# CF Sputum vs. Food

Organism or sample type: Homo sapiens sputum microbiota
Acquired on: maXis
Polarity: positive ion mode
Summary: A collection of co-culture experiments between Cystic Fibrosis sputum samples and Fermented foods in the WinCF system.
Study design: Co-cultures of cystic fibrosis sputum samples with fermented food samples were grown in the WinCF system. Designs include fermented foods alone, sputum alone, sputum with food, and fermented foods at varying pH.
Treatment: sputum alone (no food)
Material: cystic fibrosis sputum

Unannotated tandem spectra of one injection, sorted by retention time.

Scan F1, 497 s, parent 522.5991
peak_list = [(123.1170, 14.0), (141.1086, 14.0), (184.0710, 26.6), (223.2373, 14.9), (226.1275, 12.9), (233.1611, 13.1), (264.2737, 20.4), (270.2788, 23.1), (277.1841, 19.3), (522.6008, 100.0)]

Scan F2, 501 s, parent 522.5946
peak_list = [(77.0393, 11.9), (87.0474, 12.2), (125.0699, 9.6), (205.1373, 9.8), (233.1503, 10.5), (283.2582, 10.1), (325.0399, 9.5), (340.0424, 10.1), (397.3273, 9.6), (522.5972, 100.0)]

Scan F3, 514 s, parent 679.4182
peak_list = [(139.0779, 7.7), (184.0744, 46.4), (185.0754, 12.9), (264.2637, 12.2), (286.3156, 8.3), (371.7942, 7.9), (537.5218, 11.3), (538.3752, 10.8), (676.4035, 9.6), (679.4175, 100.0)]

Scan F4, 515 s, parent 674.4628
peak_list = [(184.0733, 65.6), (267.1203, 100.0), (268.1307, 23.8), (323.1866, 88.8), (324.1884, 51.6), (379.2454, 36.6), (415.1780, 44.8), (433.1871, 44.0), (471.2366, 38.7), (527.3000, 47.0)]

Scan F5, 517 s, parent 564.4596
peak_list = [(104.1069, 26.2), (155.0124, 26.7), (184.0753, 42.7), (219.1764, 44.2), (221.1142, 29.3), (270.2746, 36.6), (271.2801, 31.7), (286.3092, 30.4), (508.3988, 31.2), (564.4661, 100.0)]

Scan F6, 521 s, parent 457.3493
peak_list = [(116.0679, 14.8), (118.0857, 15.8), (155.0719, 14.6), (183.1211, 15.0), (218.0904, 13.9), (377.2647, 13.7), (415.1633, 14.8), (439.3327, 13.7), (454.5056, 20.7), (457.3498, 100.0)]

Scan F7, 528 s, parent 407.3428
peak_list = [(89.0621, 5.4), (99.0427, 5.3), (113.0892, 5.6), (123.1149, 6.8), (124.9991, 7.6), (145.1011, 7.4), (182.0853, 19.9), (184.0705, 10.0), (264.2705, 10.4), (407.3412, 100.0)]

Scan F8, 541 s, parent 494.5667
peak_list = [(97.0351, 10.7), (181.0677, 11.5), (184.0743, 21.1), (197.1260, 13.0), (202.1234, 10.6), (203.1070, 13.6), (248.1332, 25.4), (270.3171, 13.9), (279.2365, 10.7), (494.5626, 100.0)]

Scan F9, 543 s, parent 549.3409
peak_list = [(189.0573, 14.4), (207.0665, 15.5), (225.0785, 16.4), (298.3082, 15.1), (325.0901, 14.7), (377.1906, 31.3), (437.2167, 15.1), (438.2260, 13.6), (489.3171, 39.4), (549.3416, 100.0)]

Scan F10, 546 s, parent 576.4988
peak_list = [(104.1053, 12.3), (142.1259, 8.3), (165.1650, 9.1), (184.0736, 31.3), (219.1749, 50.0), (298.3118, 100.0), (299.3126, 21.6), (300.3225, 9.8), (305.2083, 8.1), (576.4993, 99.9)]

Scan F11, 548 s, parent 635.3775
peak_list = [(117.0769, 19.6), (251.0903, 21.2), (264.2709, 27.5), (307.1912, 19.6), (419.2448, 17.8), (463.2318, 45.3), (575.3638, 27.7), (632.4169, 30.0), (633.4155, 32.0), (635.3759, 100.0)]

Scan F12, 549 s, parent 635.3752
peak_list = [(101.0728, 30.5), (251.0930, 25.4), (269.0971, 29.7), (463.2266, 52.1), (502.4920, 25.1), (573.3943, 39.5), (575.3506, 38.5), (632.4130, 45.6), (633.4140, 45.1), (635.3760, 100.0)]

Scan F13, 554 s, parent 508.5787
peak_list = [(103.0041, 8.3), (141.0892, 8.9), (255.2913, 8.9), (258.2824, 8.9), (269.1474, 9.6), (282.3148, 11.5), (288.2828, 9.2), (381.2200, 8.9), (492.5524, 10.1), (508.5748, 100.0)]

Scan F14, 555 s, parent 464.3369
peak_list = [(111.1188, 42.8), (119.0852, 36.4), (124.0757, 35.8), (163.1218, 38.7), (175.0724, 38.2), (184.0732, 100.0), (237.1626, 63.6), (270.3063, 39.3), (294.2194, 38.7), (296.2619, 35.8)]

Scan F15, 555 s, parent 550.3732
peak_list = [(225.1861, 13.6), (265.2547, 13.0), (276.1559, 17.1), (284.2972, 17.1), (323.1630, 20.6), (411.3828, 100.0), (412.3863, 53.4), (490.3493, 16.4), (491.3582, 26.8), (550.3682, 30.5)]

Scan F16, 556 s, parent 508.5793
peak_list = [(109.0811, 11.6), (121.0958, 10.4), (154.1274, 11.8), (184.1158, 10.4), (193.0717, 10.4), (258.2805, 16.7), (264.2715, 12.4), (282.3125, 13.4), (506.3835, 12.1), (508.5834, 100.0)]

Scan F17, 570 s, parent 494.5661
peak_list = [(114.0954, 3.6), (136.8226, 3.8), (157.0685, 5.2), (227.2586, 3.9), (270.3138, 6.9), (271.3222, 3.9), (336.2409, 5.4), (461.4149, 4.1), (470.2226, 3.7), (494.5665, 100.0)]

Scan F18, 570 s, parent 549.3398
peak_list = [(185.0820, 61.2), (207.0670, 18.8), (225.0728, 42.1), (377.1891, 17.7), (380.3887, 39.7), (411.3829, 80.0), (412.3876, 36.1), (437.2147, 19.6), (439.2322, 20.8), (549.3401, 100.0)]

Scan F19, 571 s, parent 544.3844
peak_list = [(151.0739, 23.7), (161.0599, 20.2), (179.0680, 24.3), (185.0797, 24.3), (189.0559, 19.2), (197.0810, 21.9), (207.0653, 40.2), (225.0760, 100.0), (226.0775, 42.6), (281.1414, 20.2)]

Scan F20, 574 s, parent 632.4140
peak_list = [(205.0890, 38.1), (233.0784, 39.2), (249.1079, 36.5), (251.0926, 100.0), (269.1022, 66.1), (270.1079, 32.5), (325.1655, 44.4), (572.3986, 26.5), (575.3524, 32.8), (632.4055, 43.1)]

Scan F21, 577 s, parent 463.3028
peak_list = [(95.0867, 18.8), (97.1074, 19.0), (107.0849, 17.1), (153.0550, 20.2), (199.0281, 16.5), (242.2936, 17.4), (319.2210, 18.8), (351.1739, 26.3), (351.2213, 16.2), (463.3049, 100.0)]

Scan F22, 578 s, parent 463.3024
peak_list = [(155.0667, 8.9), (184.0712, 17.7), (214.2527, 10.8), (297.8929, 9.6), (317.2845, 10.2), (351.1779, 24.9), (352.1833, 11.1), (417.3283, 12.5), (461.3539, 10.3), (463.3021, 100.0)]

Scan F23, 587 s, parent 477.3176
peak_list = [(129.1329, 11.8), (151.1195, 11.3), (153.0533, 33.6), (154.0557, 18.0), (253.0659, 12.2), (296.1497, 11.0), (365.1963, 42.3), (370.3892, 10.2), (409.1625, 10.2), (477.3188, 100.0)]

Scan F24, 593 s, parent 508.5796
peak_list = [(81.0721, 4.1), (109.1060, 4.0), (121.0674, 3.6), (235.0939, 4.8), (254.2834, 4.2), (269.2323, 3.5), (270.3126, 4.5), (492.5484, 5.9), (493.5565, 4.2), (508.5797, 100.0)]

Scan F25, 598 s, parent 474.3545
peak_list = [(125.0563, 18.3), (153.0543, 27.0), (249.0661, 43.7), (250.0697, 22.0), (305.1302, 52.0), (361.1907, 100.0), (362.1933, 45.9), (362.2270, 26.3), (365.1894, 21.5), (474.3532, 82.1)]

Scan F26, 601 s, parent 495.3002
peak_list = [(106.0898, 34.4), (149.0258, 29.1), (175.1468, 27.0), (184.0695, 41.0), (199.0733, 26.2), (242.2871, 52.0), (256.1919, 26.6), (268.3034, 28.7), (282.3144, 27.4), (495.2971, 100.0)]

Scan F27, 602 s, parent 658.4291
peak_list = [(228.1404, 7.0), (246.1493, 7.9), (274.1430, 15.4), (292.1570, 24.7), (317.1690, 6.9), (486.2832, 15.4), (546.3024, 9.6), (598.4115, 9.8), (599.4166, 7.4), (658.4297, 100.0)]

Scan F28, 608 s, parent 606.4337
peak_list = [(258.1464, 39.3), (276.1585, 100.0), (277.1626, 34.8), (322.1653, 58.4), (323.1625, 32.4), (336.1815, 42.5), (434.2863, 60.5), (435.2900, 37.6), (494.3113, 34.1), (606.4343, 49.1)]

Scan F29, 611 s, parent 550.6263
peak_list = [(89.0580, 10.5), (103.0950, 12.8), (194.1283, 11.0), (241.1066, 12.3), (254.2809, 16.9), (270.2789, 16.6), (298.3121, 15.8), (311.2923, 10.7), (337.2631, 12.9), (550.6258, 100.0)]

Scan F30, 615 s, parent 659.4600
peak_list = [(124.0834, 17.1), (246.1458, 17.8), (269.1508, 18.7), (270.1535, 17.1), (465.3340, 22.6), (487.3176, 22.6), (577.4497, 27.3), (599.4377, 24.2), (600.4380, 18.2), (659.4584, 100.0)]

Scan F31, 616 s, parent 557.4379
peak_list = [(101.1384, 8.4), (145.0598, 6.5), (191.0936, 6.3), (224.7687, 6.1), (270.2788, 12.0), (271.2805, 8.5), (283.2587, 7.8), (311.2958, 12.7), (554.5549, 15.5), (557.4359, 100.0)]

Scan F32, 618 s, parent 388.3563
peak_list = [(79.0551, 19.5), (105.0682, 100.0), (107.0868, 16.1), (109.1038, 14.0), (122.0983, 15.6), (135.1371, 23.6), (284.2952, 15.1), (350.1481, 14.7), (386.3876, 15.8), (388.3539, 26.4)]

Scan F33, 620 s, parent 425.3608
peak_list = [(99.0428, 5.8), (144.0878, 7.4), (219.1020, 6.0), (233.9148, 6.0), (244.2617, 6.9), (268.3015, 6.0), (280.0779, 6.0), (324.3301, 7.0), (408.3798, 5.8), (425.3609, 100.0)]

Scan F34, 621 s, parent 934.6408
peak_list = [(471.2402, 47.3), (527.3008, 100.0), (528.3039, 37.1), (581.2364, 47.5), (637.2997, 50.1), (675.3582, 44.0), (693.3640, 78.5), (694.3696, 39.8), (731.4145, 33.2), (749.4233, 83.6)]

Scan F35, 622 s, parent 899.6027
peak_list = [(184.0725, 9.8), (205.1121, 8.9), (219.1732, 49.8), (257.1602, 9.2), (359.1902, 8.5), (375.1757, 9.2), (466.5109, 8.6), (797.6426, 8.9), (895.5887, 9.3), (899.6047, 100.0)]

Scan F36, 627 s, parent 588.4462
peak_list = [(177.0880, 60.1), (193.0494, 60.1), (193.1196, 24.8), (195.0668, 30.3), (211.0609, 48.1), (213.0757, 100.0), (479.2647, 35.7), (531.3710, 31.0), (585.6201, 29.7), (586.6180, 32.7)]

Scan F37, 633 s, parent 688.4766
peak_list = [(223.0957, 13.5), (233.0796, 14.6), (251.0919, 66.2), (252.0953, 15.8), (269.1015, 64.9), (325.1669, 27.8), (628.4517, 18.6), (631.4180, 13.7), (686.4553, 20.7), (688.4756, 100.0)]

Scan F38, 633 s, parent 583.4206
peak_list = [(101.0717, 9.2), (151.0740, 13.3), (161.0590, 15.6), (179.0698, 20.7), (197.0788, 15.0), (207.0643, 20.7), (208.0671, 11.4), (225.0748, 100.0), (226.0793, 8.8), (281.1384, 11.1)]

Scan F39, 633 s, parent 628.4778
peak_list = [(129.0740, 17.6), (155.1782, 13.6), (225.0758, 100.0), (227.0906, 13.8), (245.1080, 14.9), (281.1358, 20.8), (353.2615, 15.1), (509.5516, 13.6), (625.4781, 14.7), (626.5536, 13.4)]

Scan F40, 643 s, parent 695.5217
peak_list = [(228.1373, 8.9), (256.1318, 11.6), (264.2655, 7.0), (274.1402, 12.1), (292.1553, 8.7), (302.1393, 22.5), (320.1491, 100.0), (321.1518, 15.6), (376.2123, 8.5), (394.2233, 14.0)]

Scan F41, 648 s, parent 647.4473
peak_list = [(124.0851, 14.0), (262.2513, 21.8), (264.2685, 100.0), (265.2722, 23.4), (282.2787, 27.9), (535.3204, 18.3), (536.3295, 19.9), (628.5987, 15.8), (644.6266, 18.4), (647.4481, 100.0)]

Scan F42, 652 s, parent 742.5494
peak_list = [(146.9814, 7.8), (184.0724, 100.0), (247.1460, 8.7), (313.2774, 7.0), (537.5098, 6.8), (601.5162, 16.0), (603.5345, 26.5), (604.5352, 13.0), (605.5477, 6.8), (683.4959, 12.2)]

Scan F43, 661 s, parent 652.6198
peak_list = [(252.2677, 22.6), (264.2674, 100.0), (265.2706, 27.5), (282.2777, 18.7), (283.2771, 7.2), (336.3575, 7.1), (604.5978, 7.0), (616.5955, 13.5), (635.6119, 6.8), (650.4968, 8.4)]

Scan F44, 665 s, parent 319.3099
peak_list = [(94.0640, 19.9), (109.0778, 32.4), (137.1017, 16.5), (163.1246, 18.3), (199.1570, 17.0), (237.2028, 17.3), (270.3002, 20.5), (276.2629, 25.3), (281.1725, 16.8), (319.3102, 100.0)]

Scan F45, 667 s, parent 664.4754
peak_list = [(252.2665, 20.8), (264.2681, 100.0), (265.2726, 22.6), (283.2895, 21.0), (552.3469, 57.5), (661.4767, 29.2), (662.4882, 27.1), (662.6256, 21.6), (662.7485, 25.4), (664.4742, 82.2)]

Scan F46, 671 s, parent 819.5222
peak_list = [(184.0728, 100.0), (185.0763, 6.3), (324.1172, 6.3), (675.6295, 5.8), (759.5009, 5.6), (760.5107, 7.6), (816.5608, 25.0), (817.5559, 8.1), (817.6715, 8.8), (819.5223, 40.7)]

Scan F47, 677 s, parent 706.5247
peak_list = [(184.0737, 71.6), (252.2612, 26.0), (264.2686, 25.1), (308.1507, 26.0), (339.2887, 30.3), (565.5521, 55.4), (594.3984, 40.4), (595.4020, 32.2), (704.6667, 27.9), (706.5239, 100.0)]

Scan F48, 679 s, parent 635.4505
peak_list = [(252.2672, 9.8), (264.2697, 55.5), (265.2699, 7.4), (282.2821, 12.2), (522.3089, 9.9), (523.3297, 12.6), (579.3853, 9.6), (632.6218, 9.2), (633.4376, 29.1), (635.4512, 100.0)]

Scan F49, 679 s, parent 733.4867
peak_list = [(184.0743, 100.0), (185.0767, 13.5), (235.0946, 8.4), (279.0859, 12.0), (339.2911, 12.7), (589.5197, 13.0), (591.5297, 10.6), (730.5219, 7.5), (731.5280, 9.5), (733.4893, 90.7)]

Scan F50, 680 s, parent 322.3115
peak_list = [(97.0502, 4.9), (124.0744, 4.7), (149.0575, 4.9), (160.1081, 5.0), (178.0928, 4.7), (201.0449, 4.6), (237.1398, 4.6), (248.1562, 5.3), (279.2341, 4.8), (322.3119, 100.0)]

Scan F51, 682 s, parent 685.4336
peak_list = [(107.0892, 12.4), (183.1170, 13.1), (265.1796, 17.8), (266.1093, 15.7), (282.2793, 16.6), (339.2881, 12.2), (359.0204, 12.2), (553.3521, 14.5), (576.3536, 14.1), (685.4391, 100.0)]

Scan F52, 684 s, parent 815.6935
peak_list = [(86.0948, 7.4), (101.0685, 6.7), (184.0731, 100.0), (185.0743, 9.5), (281.1006, 5.7), (323.1066, 9.5), (379.1764, 6.1), (634.5995, 4.2), (812.6091, 6.5), (813.6772, 6.1)]

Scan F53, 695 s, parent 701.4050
peak_list = [(89.0616, 18.6), (149.1300, 22.4), (184.0725, 27.8), (339.2848, 80.7), (340.2859, 23.5), (364.2573, 19.8), (390.2806, 19.5), (561.5244, 26.3), (698.9801, 19.3), (701.4022, 100.0)]

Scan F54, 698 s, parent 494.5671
peak_list = [(85.1019, 7.1), (212.2503, 4.8), (268.3023, 6.2), (270.3366, 4.9), (272.2979, 5.3), (335.2979, 5.7), (478.3051, 4.9), (478.4973, 7.5), (478.5363, 4.8), (494.5669, 100.0)]

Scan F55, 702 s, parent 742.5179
peak_list = [(83.0582, 36.1), (184.0737, 100.0), (184.1024, 30.7), (251.0930, 87.0), (253.0679, 20.7), (599.5007, 42.0), (603.5405, 22.6), (605.5508, 70.8), (663.4478, 26.5), (685.4233, 22.8)]

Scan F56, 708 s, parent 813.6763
peak_list = [(106.1179, 5.0), (148.0858, 6.8), (150.1021, 7.0), (151.0976, 8.8), (151.1223, 10.7), (152.0794, 16.3), (184.0722, 100.0), (185.0746, 10.3), (381.2333, 4.9), (551.3340, 5.7)]

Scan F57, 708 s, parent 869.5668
peak_list = [(160.1270, 13.6), (163.1038, 19.4), (189.0817, 13.9), (202.0902, 15.4), (207.1222, 100.0), (208.1073, 20.7), (211.1226, 17.5), (300.1850, 16.0), (449.3158, 13.6), (493.3436, 13.4)]

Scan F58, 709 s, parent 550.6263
peak_list = [(105.0743, 10.0), (118.0507, 9.5), (132.1065, 8.2), (135.1165, 8.8), (151.1144, 7.9), (163.1499, 8.1), (508.5473, 21.7), (509.5492, 18.8), (517.4475, 8.4), (550.6321, 100.0)]

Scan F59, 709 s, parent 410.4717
peak_list = [(85.0999, 11.9), (109.0998, 14.9), (161.0997, 11.7), (184.0727, 14.5), (219.2070, 12.6), (228.2362, 12.8), (243.0799, 11.7), (243.2070, 13.0), (255.1264, 14.7), (410.4725, 100.0)]

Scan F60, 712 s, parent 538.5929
peak_list = [(254.2840, 15.0), (262.2530, 29.2), (264.2673, 49.3), (265.2704, 19.8), (282.2798, 29.7), (282.3149, 14.4), (283.3188, 22.2), (536.5856, 23.8), (536.6123, 39.5), (538.5948, 100.0)]
